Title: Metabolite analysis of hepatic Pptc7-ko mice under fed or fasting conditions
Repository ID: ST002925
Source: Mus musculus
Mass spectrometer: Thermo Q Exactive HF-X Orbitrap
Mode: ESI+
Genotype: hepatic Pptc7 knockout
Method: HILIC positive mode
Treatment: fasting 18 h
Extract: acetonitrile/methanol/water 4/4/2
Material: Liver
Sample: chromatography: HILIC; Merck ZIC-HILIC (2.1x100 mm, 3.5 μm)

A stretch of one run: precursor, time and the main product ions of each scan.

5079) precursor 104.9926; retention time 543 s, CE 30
61.085|100%
85.899|82%
93.104|82%

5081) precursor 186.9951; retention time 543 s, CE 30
104.993|100%

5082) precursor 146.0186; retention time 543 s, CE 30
50.040|96%
52.318|85%
53.255|85%
63.743|82%
76.652|100%
79.464|81%
81.311|92%

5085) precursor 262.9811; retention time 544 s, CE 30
104.993|100%

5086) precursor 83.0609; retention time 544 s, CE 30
55.030|1%
56.050|4%
83.061|100%

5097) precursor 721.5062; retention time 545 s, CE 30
59.061|100%

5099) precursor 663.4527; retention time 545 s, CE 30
57.071|2%
383.140|9%
439.203|43%
495.266|100%
551.328|13%

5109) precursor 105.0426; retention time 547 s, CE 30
60.082|57%
61.085|100%
92.866|44%

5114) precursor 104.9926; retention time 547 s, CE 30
60.081|100%
70.895|62%
90.912|56%

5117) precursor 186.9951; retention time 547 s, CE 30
104.993|100%

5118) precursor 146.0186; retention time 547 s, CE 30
50.922|97%
57.041|100%
63.041|100%
129.114|97%

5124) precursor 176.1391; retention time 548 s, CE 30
118.087|100%

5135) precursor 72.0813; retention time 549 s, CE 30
53.039|3%
55.055|100%
56.050|4%
57.058|30%
72.081|89%

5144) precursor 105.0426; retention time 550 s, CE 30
60.081|66%
60.510|17%
61.085|100%
88.163|19%

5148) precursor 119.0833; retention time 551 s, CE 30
58.066|45%
59.069|73%
59.074|68%
60.071|13%
60.077|100%
73.085|5%

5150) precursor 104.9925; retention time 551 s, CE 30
60.081|78%
61.078|16%
61.085|100%

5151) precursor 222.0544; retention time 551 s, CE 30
98.976|100%
116.986|33%
134.996|7%
140.002|46%
140.068|37%
158.012|19%
180.978|8%
181.028|9%
198.989|2%

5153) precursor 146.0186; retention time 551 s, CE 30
61.065|93%
85.916|100%

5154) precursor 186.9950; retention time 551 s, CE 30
104.993|100%

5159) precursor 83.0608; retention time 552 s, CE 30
55.055|1%
56.050|6%
83.061|100%

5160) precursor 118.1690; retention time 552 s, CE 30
58.066|69%
59.074|100%
72.081|3%

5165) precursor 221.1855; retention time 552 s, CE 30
104.107|100%

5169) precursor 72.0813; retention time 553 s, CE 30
53.039|4%
55.055|100%
56.050|4%
57.058|31%
72.081|67%

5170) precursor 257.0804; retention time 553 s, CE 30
140.068|100%
216.054|2%

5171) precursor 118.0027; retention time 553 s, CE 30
58.066|71%
59.074|100%
72.081|4%

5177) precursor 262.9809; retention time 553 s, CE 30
104.993|100%
143.019|21%
161.029|27%
180.978|2%
184.045|18%
203.040|13%
222.058|11%
240.069|2%

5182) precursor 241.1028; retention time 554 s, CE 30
74.097|4%
78.956|2%
104.107|4%
118.086|4%
121.016|3%
202.074|100%
220.084|61%
234.100|2%

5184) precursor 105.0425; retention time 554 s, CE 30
58.066|6%
59.069|9%
59.074|3%
60.081|75%
61.085|100%

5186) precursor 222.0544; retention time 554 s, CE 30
98.976|66%
104.107|100%
105.111|89%
116.986|18%
134.996|3%
140.002|31%
140.068|45%
158.012|8%
180.978|4%
181.028|4%

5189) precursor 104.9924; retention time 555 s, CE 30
58.066|6%
59.069|9%
60.081|71%
61.078|13%
61.085|100%

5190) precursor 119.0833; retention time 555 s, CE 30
58.066|46%
59.069|64%
59.074|74%
60.077|100%
73.085|6%

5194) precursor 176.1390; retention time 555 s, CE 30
118.086|100%

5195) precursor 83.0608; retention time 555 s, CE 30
55.055|1%
56.050|6%
64.066|1%
65.014|1%
76.912|1%
83.061|100%

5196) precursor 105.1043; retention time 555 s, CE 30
58.066|8%
59.069|10%
60.081|76%
61.085|100%

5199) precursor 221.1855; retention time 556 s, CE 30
104.107|100%

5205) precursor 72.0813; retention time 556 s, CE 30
53.039|3%
55.055|100%
56.050|5%
57.058|30%
72.081|73%

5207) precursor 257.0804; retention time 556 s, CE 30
140.068|100%
216.054|4%

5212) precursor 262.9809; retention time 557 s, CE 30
104.993|100%
143.019|23%
161.029|29%
180.978|2%
184.045|19%
203.040|14%

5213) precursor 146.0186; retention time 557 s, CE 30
121.126|100%
137.953|85%

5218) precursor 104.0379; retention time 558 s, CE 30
58.066|8%
59.074|3%
60.081|100%

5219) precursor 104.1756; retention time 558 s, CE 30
58.066|9%
59.074|3%
60.081|100%

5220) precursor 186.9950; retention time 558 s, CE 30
104.993|100%

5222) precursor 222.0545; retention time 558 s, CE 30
98.976|100%
104.107|42%
105.111|35%
116.986|34%
134.996|7%
140.002|50%
140.068|18%
158.012|20%
180.978|8%
181.028|9%
198.989|2%

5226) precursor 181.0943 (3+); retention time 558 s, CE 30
98.976|100%
116.986|17%
140.002|18%
140.068|17%
158.012|3%

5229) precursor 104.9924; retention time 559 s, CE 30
58.066|6%
59.069|10%
60.081|71%
61.085|100%

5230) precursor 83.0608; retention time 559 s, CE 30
56.050|5%
60.993|1%
83.061|100%

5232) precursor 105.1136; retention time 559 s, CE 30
58.066|1%
59.069|2%
60.081|14%
61.079|3%
61.085|20%
105.111|100%

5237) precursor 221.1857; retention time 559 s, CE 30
104.107|100%

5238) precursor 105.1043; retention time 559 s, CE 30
58.066|6%
59.069|9%
60.081|71%
61.085|100%

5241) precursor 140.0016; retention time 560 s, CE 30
53.001|4%
72.898|2%
73.902|2%
74.097|100%
74.996|3%
80.995|3%
81.055|3%
82.063|3%
96.079|96%
97.045|3%
98.976|40%
114.089|19%
116.986|4%
121.124|3%

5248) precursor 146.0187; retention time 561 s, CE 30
51.514|75%
52.142|81%
65.381|84%
67.492|76%
71.433|85%
73.721|86%
74.477|81%
78.481|95%
78.487|90%
83.633|90%
85.890|100%
90.706|87%
108.833|83%
116.594|82%
130.868|87%
140.284|93%

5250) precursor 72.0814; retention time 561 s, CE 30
53.039|3%
55.055|100%
56.050|5%
57.058|31%
72.081|83%

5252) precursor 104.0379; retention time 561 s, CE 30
58.066|8%
59.074|3%
60.081|100%

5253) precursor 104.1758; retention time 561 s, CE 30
58.066|9%
59.074|4%
60.081|100%

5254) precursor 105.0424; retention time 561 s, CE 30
58.066|5%
59.069|7%
60.081|71%
61.085|100%
105.039|3%

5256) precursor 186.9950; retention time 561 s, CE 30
104.993|100%
113.000|2%

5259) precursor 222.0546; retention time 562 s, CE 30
98.976|100%
104.107|8%
105.111|6%
116.986|31%
134.996|6%
140.002|49%
140.068|7%
158.012|17%
180.978|8%
181.028|8%

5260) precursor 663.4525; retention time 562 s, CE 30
57.071|3%
383.140|7%
439.203|40%
495.265|100%
551.328|14%

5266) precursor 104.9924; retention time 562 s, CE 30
58.066|6%
59.069|7%
59.074|3%
60.081|72%
61.085|100%

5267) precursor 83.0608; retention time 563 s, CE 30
55.055|1%
56.050|3%
83.061|100%
